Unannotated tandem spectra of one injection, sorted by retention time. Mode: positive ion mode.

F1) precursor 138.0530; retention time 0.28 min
# m/z	rel. int.
84.078	4
95.063	7
102.093	4
107.085	6
110.035	3
112.087	3
114.087	6
120.017	4
121.039	27
121.090	4
130.061	4
138.053	100

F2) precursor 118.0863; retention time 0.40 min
# m/z	rel. int.
98.974	4
118.086	100

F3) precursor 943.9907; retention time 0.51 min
# m/z	rel. int.
163.061	8
204.087	10
250.169	6
252.085	6
276.108	7
346.136	7
353.025	7
366.044	10
430.665	12
446.115	7
455.169	9
464.416	12
466.787	7
483.543	6
538.415	10
541.087	8
569.173	9
583.131	7
583.309	8
601.648	7
615.469	9
689.535	6
809.596	9
813.245	6
827.051	8
841.572	8
922.639	11
943.987	100

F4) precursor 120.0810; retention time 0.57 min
# m/z	rel. int.
96.988	4
103.056	17
120.079	100

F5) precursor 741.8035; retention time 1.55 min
# m/z	rel. int.
126.056	15
138.051	9
167.035	20
178.048	10
179.031	10
182.046	10
183.113	10
189.089	17
196.064	8
197.047	17
200.139	9
204.085	44
207.098	9
215.056	11
228.135	7
232.081	11
256.078	8
274.092	100
275.097	24
292.103	69
293.105	16
329.182	14
366.136	12
517.276	9
535.269	49
536.269	11
738.345	15
739.362	7

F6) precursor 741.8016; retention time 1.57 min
# m/z	rel. int.
138.052	9
152.071	7
167.036	12
179.037	12
186.079	6
196.064	8
197.044	9
200.140	6
201.139	7
204.086	24
256.085	7
266.148	6
274.058	6
274.093	100
275.093	12
292.104	67
293.104	8
310.128	8
312.154	8
329.180	7
366.137	9
454.160	7
495.182	9
499.258	9
535.272	18
536.272	7
596.256	7
738.353	11

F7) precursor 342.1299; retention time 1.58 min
# m/z	rel. int.
106.050	4
116.071	100
117.073	5
118.080	4
130.049	4
139.053	4
147.075	11
158.043	4
181.062	7
181.095	6
181.127	4
185.166	5
196.060	6
197.123	5
199.074	14
208.106	6
213.160	4
227.070	6
228.130	6
229.114	5
231.091	5
244.131	29
245.096	4
260.878	4
297.152	4
323.144	4
340.199	5
342.132	12

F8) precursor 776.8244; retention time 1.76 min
# m/z	rel. int.
138.055	5
144.066	5
167.034	9
179.035	5
184.060	4
186.076	6
197.043	9
201.124	7
204.088	12
205.092	5
214.077	6
215.054	6
229.116	10
251.157	4
274.092	100
275.094	9
290.171	4
292.103	47
293.107	6
377.206	7
399.196	6
417.193	6
516.272	5
550.250	5
550.735	4
605.311	18
606.318	7
764.319	4

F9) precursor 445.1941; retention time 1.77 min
# m/z	rel. int.
121.030	16
126.056	63
136.039	19
144.069	25
145.071	12
166.051	10
167.033	27
169.053	10
179.032	19
186.077	29
197.043	15
197.130	11
200.032	13
204.088	58
214.070	11
215.055	18
215.139	19
217.120	14
227.106	12
233.152	63
234.112	12
245.111	31
274.090	100
292.102	33
366.143	45
367.143	11
436.230	28
443.247	23

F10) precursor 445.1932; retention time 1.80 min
# m/z	rel. int.
84.044	10
121.030	25
126.055	23
138.057	17
144.065	20
154.053	9
166.048	9
168.066	12
186.075	26
196.062	9
197.044	14
204.086	66
215.056	10
215.139	18
227.101	9
229.153	13
233.148	29
234.152	12
244.129	14
256.083	18
274.093	100
292.104	28
366.137	31
418.221	9
436.229	50
442.284	11
443.205	9
443.258	13

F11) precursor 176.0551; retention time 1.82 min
# m/z	rel. int.
75.027	28
77.011	11
81.043	12
87.026	14
91.058	12
99.043	17
106.063	15
113.057	21
114.062	16
115.022	19
115.051	21
118.088	13
128.054	20
130.065	24
131.047	13
131.069	15
132.082	100
133.085	27
137.067	34
138.053	19
145.057	16
146.063	26
147.098	18
153.053	42
153.118	15
158.055	26
160.045	40
162.129	11

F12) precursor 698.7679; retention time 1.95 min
# m/z	rel. int.
121.029	7
126.056	5
151.038	8
166.050	5
167.036	13
186.076	16
196.062	6
197.046	13
203.103	5
204.087	19
214.072	7
215.056	8
232.081	14
247.110	8
256.082	7
274.092	100
275.094	18
292.102	66
293.108	11
316.135	9
334.142	7
428.247	6
446.264	5
449.209	11
472.197	6
495.181	7
649.339	5
652.278	6

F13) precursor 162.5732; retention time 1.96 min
# m/z	rel. int.
87.026	100
89.041	12
91.054	18
98.061	16
99.043	15
106.065	55
114.063	73
115.021	70
115.056	12
115.071	27
116.071	26
117.058	24
118.066	15
121.010	40
130.064	29
131.056	76
132.080	99
133.032	21
134.061	13
137.066	75
146.060	16
146.081	13
147.092	46
148.076	11
154.061	72
157.076	28
158.058	16
160.044	20

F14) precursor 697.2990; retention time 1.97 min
# m/z	rel. int.
121.030	14
126.056	6
138.056	9
167.032	13
168.065	7
172.064	6
179.032	7
186.077	12
196.060	7
197.046	15
204.083	7
214.069	9
215.061	6
219.134	9
232.084	6
247.110	8
274.091	100
275.098	7
292.104	62
293.101	7
329.177	5
334.142	7
366.143	6
428.247	8
446.261	16
449.213	7
471.229	6
649.341	9

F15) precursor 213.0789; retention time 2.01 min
# m/z	rel. int.
87.027	56
96.079	17
106.066	83
114.039	22
115.021	51
143.999	18
147.067	34
151.086	17
154.019	17
155.081	20
157.079	22
160.020	24
160.044	100
163.086	77
164.054	17
164.091	26
172.020	17
173.082	55
175.088	30
183.077	27
185.068	19
190.077	84
191.085	65
193.119	17
196.083	27
201.072	33
209.090	20
213.081	31

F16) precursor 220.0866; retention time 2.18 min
# m/z	rel. int.
79.054	12
87.026	31
106.067	37
114.037	21
115.020	57
117.060	11
118.066	10
128.050	8
132.083	24
133.030	26
146.058	11
157.075	24
160.043	100
161.085	12
164.052	9
164.071	14
165.061	8
175.086	28
177.103	48
190.075	8
194.087	18
197.082	32
198.091	10
203.092	25
205.096	17
209.092	30
211.097	9
220.088	11

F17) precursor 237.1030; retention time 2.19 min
# m/z	rel. int.
86.096	7
87.100	4
95.064	6
110.071	23
111.077	5
114.033	5
129.102	5
132.082	22
133.085	6
142.060	14
153.983	6
156.077	37
157.083	7
159.062	6
159.092	19
161.091	5
170.061	100
171.065	26
175.101	6
178.061	6
185.113	5
190.086	5
197.097	5
206.080	6
226.081	6
229.091	15
229.136	5
230.091	5

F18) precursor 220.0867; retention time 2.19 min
# m/z	rel. int.
79.054	9
87.026	48
104.054	9
106.065	78
114.036	25
115.021	44
132.080	23
133.031	21
151.087	19
157.076	22
160.043	100
164.068	19
165.067	10
173.082	13
174.083	10
175.087	20
176.090	11
177.102	70
178.106	9
180.088	15
192.066	12
192.111	19
197.085	33
201.064	9
203.092	13
205.095	20
209.092	38
220.087	27

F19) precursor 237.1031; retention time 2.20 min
# m/z	rel. int.
85.088	6
89.042	6
98.063	6
110.071	13
115.053	8
115.087	6
122.049	5
130.062	12
130.086	7
132.078	38
144.077	8
156.076	32
157.082	9
159.091	28
160.046	24
160.095	10
161.099	6
162.041	8
170.060	100
171.064	8
173.082	5
183.097	6
196.090	13
207.116	6
213.125	5
220.086	6
229.098	13
237.102	5

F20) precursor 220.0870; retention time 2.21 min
# m/z	rel. int.
87.027	35
91.054	9
106.065	64
107.070	8
114.037	10
115.021	37
132.083	7
133.032	23
139.088	7
151.087	8
157.075	28
160.043	100
164.074	9
175.088	19
176.106	10
177.103	80
178.104	9
180.091	8
183.076	17
192.066	12
192.114	7
194.085	11
197.080	20
203.093	25
205.096	25
209.092	40
211.079	16
220.087	33

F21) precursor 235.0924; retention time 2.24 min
# m/z	rel. int.
84.081	12
87.026	17
106.064	26
115.022	18
130.064	11
142.068	11
147.092	9
156.039	11
156.072	23
157.022	10
157.074	17
158.103	11
159.091	28
160.044	45
160.067	15
170.061	100
175.077	10
192.064	17
192.111	11
207.114	32
209.099	11
213.087	14
213.166	15
214.126	10
227.128	16
229.093	13
229.155	31
235.093	17

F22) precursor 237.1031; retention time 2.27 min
# m/z	rel. int.
93.051	10
110.073	29
115.055	7
116.057	6
120.080	7
122.071	6
130.065	7
132.081	28
133.085	6
139.047	9
142.065	6
144.044	6
145.069	6
156.078	64
157.075	6
159.092	23
168.068	7
170.061	100
171.064	12
193.245	6
206.055	7
208.081	6
221.065	6
229.091	26
229.141	8
231.082	8
235.106	8
235.138	8

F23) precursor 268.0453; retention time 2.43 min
# m/z	rel. int.
94.065	27
95.064	11
115.023	15
130.065	18
136.022	18
138.037	99
138.071	12
140.031	11
142.014	16
148.040	42
149.043	12
156.994	13
163.108	15
165.063	15
179.083	20
195.126	11
201.057	14
211.045	21
217.055	25
219.160	17
234.051	15
246.049	99
247.048	17
248.086	13
255.024	15
255.055	100
256.054	21
264.054	23

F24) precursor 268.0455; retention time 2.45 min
# m/z	rel. int.
87.024	12
113.966	13
120.014	10
128.046	12
136.055	12
138.037	57
139.035	14
146.055	18
148.042	31
152.042	11
162.032	10
183.009	10
185.024	14
190.029	9
193.050	15
201.037	10
211.046	10
212.050	12
217.055	10
225.045	12
231.104	10
234.050	19
246.053	100
246.272	11
255.053	74
264.052	15
265.067	10
268.043	17

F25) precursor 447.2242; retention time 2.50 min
# m/z	rel. int.
86.096	45
116.070	20
120.077	24
127.050	21
130.047	18
131.047	20
156.072	17
157.074	15
167.093	16
189.087	16
204.106	21
219.131	27
221.099	15
231.148	15
233.114	17
233.160	32
240.086	19
242.148	26
243.134	25
302.120	18
323.148	17
330.119	17
389.687	16
411.201	17
432.140	15
445.258	36
445.281	27
447.223	100

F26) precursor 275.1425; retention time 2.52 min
# m/z	rel. int.
85.037	3
102.090	8
116.070	3
120.081	4
128.052	18
129.055	3
131.049	3
148.037	8
170.169	4
174.060	44
176.054	7
182.065	3
182.125	6
190.040	4
209.109	3
210.117	6
219.063	4
221.062	3
228.957	3
229.130	8
243.079	4
251.148	6
253.131	4
256.857	4
257.065	3
265.152	5
267.124	4
275.143	100

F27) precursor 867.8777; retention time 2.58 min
# m/z	rel. int.
96.040	6
121.030	14
150.054	7
167.040	17
181.096	16
186.078	10
197.044	21
199.102	6
203.104	7
204.087	9
205.089	8
214.072	6
215.140	6
256.084	9
274.090	100
275.096	13
292.103	85
293.103	13
312.186	6
444.244	11
454.156	10
527.292	7
536.301	9
545.291	24
722.339	11
722.841	7
723.832	7
787.421	21

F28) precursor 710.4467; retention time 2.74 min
# m/z	rel. int.
159.094	13
199.087	8
199.151	12
201.126	16
211.142	10
213.122	56
225.165	8
237.161	10
272.197	25
274.087	9
300.191	20
324.125	8
326.249	9
354.239	16
399.259	13
400.259	9
470.334	17
471.344	10
480.320	17
496.258	9
498.320	22
499.330	10
598.303	11
656.806	8
707.286	8
708.407	9
708.451	14
710.441	100

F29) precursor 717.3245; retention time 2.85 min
# m/z	rel. int.
112.076	8
114.036	9
116.070	27
140.070	72
141.075	6
160.043	56
191.085	10
213.088	6
213.122	4
225.160	26
226.164	7
253.155	68
254.158	9
274.093	4
299.138	6
350.116	35
364.182	5
365.192	7
368.220	100
369.223	37
370.213	7
372.096	31
376.181	5
390.191	4
466.243	4
498.309	5
668.281	5
715.410	5

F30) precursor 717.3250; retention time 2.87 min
# m/z	rel. int.
116.071	10
140.072	49
160.042	55
161.043	6
161.089	6
162.036	8
211.142	6
213.120	9
225.160	19
252.039	5
253.102	5
253.155	50
254.158	10
288.334	7
347.215	6
350.114	23
351.118	8
368.217	100
369.220	22
372.111	11
374.140	8
385.203	6
447.241	10
487.192	6
571.339	6
713.902	8
714.381	11
715.307	8

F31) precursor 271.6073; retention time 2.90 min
# m/z	rel. int.
95.083	12
106.063	50
114.038	23
116.070	60
125.069	13
128.985	13
132.107	23
139.092	19
147.071	14
148.076	16
151.086	20
151.986	11
156.061	13
156.101	13
160.007	11
160.043	100
161.044	13
161.996	18
163.088	12
173.088	19
176.077	15
185.073	11
186.076	17
191.080	31
193.097	17
197.077	10
215.082	13
224.085	18

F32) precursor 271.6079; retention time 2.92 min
# m/z	rel. int.
86.098	9
91.024	4
95.084	4
106.063	46
114.039	11
116.071	23
128.111	4
130.097	4
146.082	5
148.077	20
159.091	6
160.042	100
161.049	16
162.040	7
176.071	4
178.044	4
183.083	7
191.077	10
193.098	24
200.154	4
201.097	5
209.086	6
226.149	5
241.133	7
247.019	4
250.114	5
253.125	4
260.130	4

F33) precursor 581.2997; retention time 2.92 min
# m/z	rel. int.
118.088	9
120.082	100
121.083	13
155.084	10
156.085	9
169.133	13
170.140	11
213.123	19
225.170	9
233.170	11
265.152	41
269.159	10
296.214	16
313.240	12
381.148	13
385.221	27
387.231	9
393.710	15
394.222	13
402.253	9
450.666	10
497.313	11
522.766	30
523.760	11
570.196	10
572.284	17
578.280	13
581.296	63

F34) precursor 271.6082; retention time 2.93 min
# m/z	rel. int.
86.098	8
91.050	4
98.058	5
106.065	56
114.037	4
116.073	8
130.072	5
145.106	6
148.077	5
160.043	100
161.041	10
162.043	4
164.074	4
176.074	8
185.073	9
191.082	8
193.096	35
194.098	9
197.098	5
198.137	5
201.132	4
215.080	6
241.102	5
243.158	4
246.998	4
247.107	7
252.122	4
253.127	6

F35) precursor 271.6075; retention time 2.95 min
# m/z	rel. int.
99.080	10
106.065	94
107.068	18
114.037	69
115.041	10
125.070	10
132.101	18
133.078	24
142.033	19
148.078	27
160.041	100
161.042	12
163.089	20
173.080	11
174.056	12
175.104	11
176.069	15
177.050	10
179.145	11
190.972	9
193.097	20
194.099	30
199.154	10
213.049	9
226.161	14
227.162	11
255.178	15
262.165	16

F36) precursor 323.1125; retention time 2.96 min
# m/z	rel. int.
79.052	11
100.021	7
106.066	41
114.036	14
123.028	10
143.090	8
146.028	25
150.060	9
156.077	10
160.043	100
161.050	12
162.042	16
163.051	8
168.098	8
173.095	8
201.070	14
219.069	10
259.060	10
262.098	7
273.128	8
279.076	26
289.083	8
296.104	32
297.110	8
298.098	13
307.106	9
315.103	16
321.165	13

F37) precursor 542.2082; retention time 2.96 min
# m/z	rel. int.
86.096	21
106.065	50
120.081	29
160.042	89
175.093	18
176.070	28
193.099	72
213.067	20
213.124	20
213.165	28
217.110	18
229.147	18
238.073	18
259.078	24
279.109	24
287.086	25
308.089	19
310.140	18
333.092	72
383.171	100
384.176	18
426.199	17
502.075	18
526.257	22
539.309	23
540.261	18
540.347	21
542.207	70

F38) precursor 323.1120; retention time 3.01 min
# m/z	rel. int.
95.096	13
100.020	10
106.065	34
114.037	17
115.038	10
118.062	10
125.063	10
146.028	33
150.058	13
160.042	100
161.039	12
173.072	18
185.136	10
191.083	11
207.110	9
213.074	10
235.098	10
255.113	11
269.189	12
276.195	13
278.089	12
279.076	26
279.118	12
291.200	11
296.108	21
301.103	12
321.135	41
323.111	31

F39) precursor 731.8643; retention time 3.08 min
# m/z	rel. int.
86.097	7
136.076	32
137.077	17
164.024	9
184.878	8
195.106	8
200.143	10
202.092	11
213.125	9
221.128	9
249.159	16
250.169	12
356.226	9
378.200	15
379.166	9
399.203	11
405.221	12
407.190	9
420.215	8
475.211	10
534.250	18
585.300	9
653.347	9
728.323	9
729.325	8
729.423	10
730.359	8
731.866	100

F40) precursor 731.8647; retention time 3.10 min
# m/z	rel. int.
86.097	23
130.083	10
136.075	77
174.054	12
183.113	12
199.001	12
201.075	12
211.108	11
215.140	13
219.112	11
230.118	33
249.159	31
257.107	11
270.087	12
277.153	20
378.196	17
379.219	12
406.167	11
420.207	13
427.732	15
535.251	16
536.633	12
571.664	13
593.797	14
649.226	11
669.384	11
730.362	13
731.860	100

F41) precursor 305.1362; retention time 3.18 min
# m/z	rel. int.
86.096	22
87.058	10
108.095	10
132.086	13
135.023	13
144.105	11
150.055	10
159.113	11
160.041	10
170.011	12
172.099	12
172.920	10
173.041	13
177.158	15
181.054	10
187.083	23
196.999	9
201.107	14
209.131	14
244.151	11
258.138	13
279.176	17
281.129	29
295.681	11
296.141	14
300.052	17
303.219	14
305.136	100

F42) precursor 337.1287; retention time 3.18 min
# m/z	rel. int.
106.063	19
116.073	22
118.062	16
120.084	21
126.018	33
128.071	15
133.098	30
147.117	31
149.097	15
160.045	24
175.114	14
187.061	15
193.120	25
194.095	14
201.066	19
213.131	18
216.981	16
279.111	16
282.277	15
289.102	21
292.127	15
300.123	48
303.132	14
318.137	100
319.144	17
319.207	16
324.138	23
334.050	17

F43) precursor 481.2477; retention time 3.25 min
# m/z	rel. int.
86.095	5
109.063	6
116.073	7
149.138	5
187.148	5
197.133	9
199.115	6
202.086	4
212.094	5
215.142	12
225.160	8
236.158	7
243.177	6
252.186	6
269.187	12
270.194	5
287.199	31
288.202	14
305.210	100
306.214	24
356.243	14
434.140	5
462.229	6
463.226	5
473.961	5
479.239	5
479.283	9
481.250	81

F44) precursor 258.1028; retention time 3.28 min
# m/z	rel. int.
87.027	61
89.024	15
96.103	20
106.065	76
114.039	17
115.022	39
116.070	12
117.072	14
120.082	79
157.072	17
160.045	100
161.048	21
162.030	15
165.102	20
175.080	12
182.073	10
183.080	10
196.104	18
209.094	27
212.103	10
216.096	12
226.096	21
232.092	11
235.103	37
236.102	15
249.095	14
253.130	40
254.135	27

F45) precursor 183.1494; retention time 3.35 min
# m/z	rel. int.
92.951	6
100.085	7
113.963	4
152.070	7
156.138	100
157.136	4
159.970	14
160.968	5
168.096	5
177.979	5
183.152	98

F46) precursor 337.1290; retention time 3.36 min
# m/z	rel. int.
89.021	8
103.056	8
106.066	18
110.068	8
114.037	12
115.068	7
120.091	8
125.077	12
130.047	13
137.119	7
157.076	13
160.043	100
160.084	9
161.043	11
163.047	8
174.058	19
184.154	9
191.083	17
205.094	10
213.070	14
271.101	8
288.094	17
289.102	7
315.115	8
318.133	13
324.136	45
333.088	26
337.133	25

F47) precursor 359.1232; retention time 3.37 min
# m/z	rel. int.
87.025	4
106.065	20
114.037	15
115.021	7
128.055	4
133.032	4
146.062	3
151.088	3
160.043	100
161.046	8
162.040	9
173.072	4
174.058	11
175.086	4
189.069	3
191.084	9
201.067	5
209.092	4
217.063	3
259.072	4
279.110	4
307.116	5
324.137	34
325.142	5
329.114	6
333.091	26
334.091	3
337.128	16

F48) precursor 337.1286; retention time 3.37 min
# m/z	rel. int.
87.024	6
106.067	21
114.035	7
115.023	8
128.052	26
130.063	8
141.065	7
147.087	10
160.044	100
161.047	12
175.086	15
191.111	7
227.023	6
231.094	7
254.089	8
255.114	6
260.074	7
279.119	6
287.877	7
288.089	6
314.132	9
324.141	27
325.138	12
326.137	9
329.114	8
333.094	17
335.218	6
337.127	16

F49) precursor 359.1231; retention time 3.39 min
# m/z	rel. int.
87.027	8
106.065	20
114.037	8
115.022	4
128.053	4
130.067	3
145.078	3
160.043	100
161.046	7
162.039	5
174.058	10
175.088	2
189.069	3
191.085	11
201.067	9
209.098	2
254.090	4
259.071	4
278.136	2
307.111	4
314.131	3
324.136	27
325.140	8
333.092	25
334.093	2
334.121	4
337.129	14
350.117	3

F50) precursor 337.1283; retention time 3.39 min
# m/z	rel. int.
87.027	9
106.065	35
114.037	13
115.021	5
118.064	8
128.054	11
133.030	7
151.086	6
160.043	100
161.048	10
162.040	7
173.074	7
174.057	16
175.090	10
191.084	12
201.068	15
213.064	6
254.089	8
259.067	5
279.117	6
306.112	5
307.111	11
324.135	45
325.137	11
329.120	7
333.091	21
334.112	5
337.130	23

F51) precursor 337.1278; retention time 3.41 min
# m/z	rel. int.
87.027	11
106.066	23
114.038	17
115.022	8
128.053	12
146.061	6
147.090	4
160.043	100
161.046	5
162.039	5
173.070	6
174.061	13
175.087	8
187.051	5
191.084	12
201.067	14
213.067	7
254.091	6
259.075	5
263.120	4
279.112	6
306.114	8
307.112	12
324.138	35
325.141	13
333.093	19
334.092	6
337.131	16

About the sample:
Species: Mus musculus
Acquired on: maXis
Sample: health: NASH, obesity, ABX; material: feces; antibiotics: ampicillin, vancomycin, neomycin, metronidazole; extract: ethanol-water (9:1); time: 6 months; treatment: high-fat diet; method: reverse phase C18, ESI positive, maXis Impact HD; strain: C57Bl/6
Study: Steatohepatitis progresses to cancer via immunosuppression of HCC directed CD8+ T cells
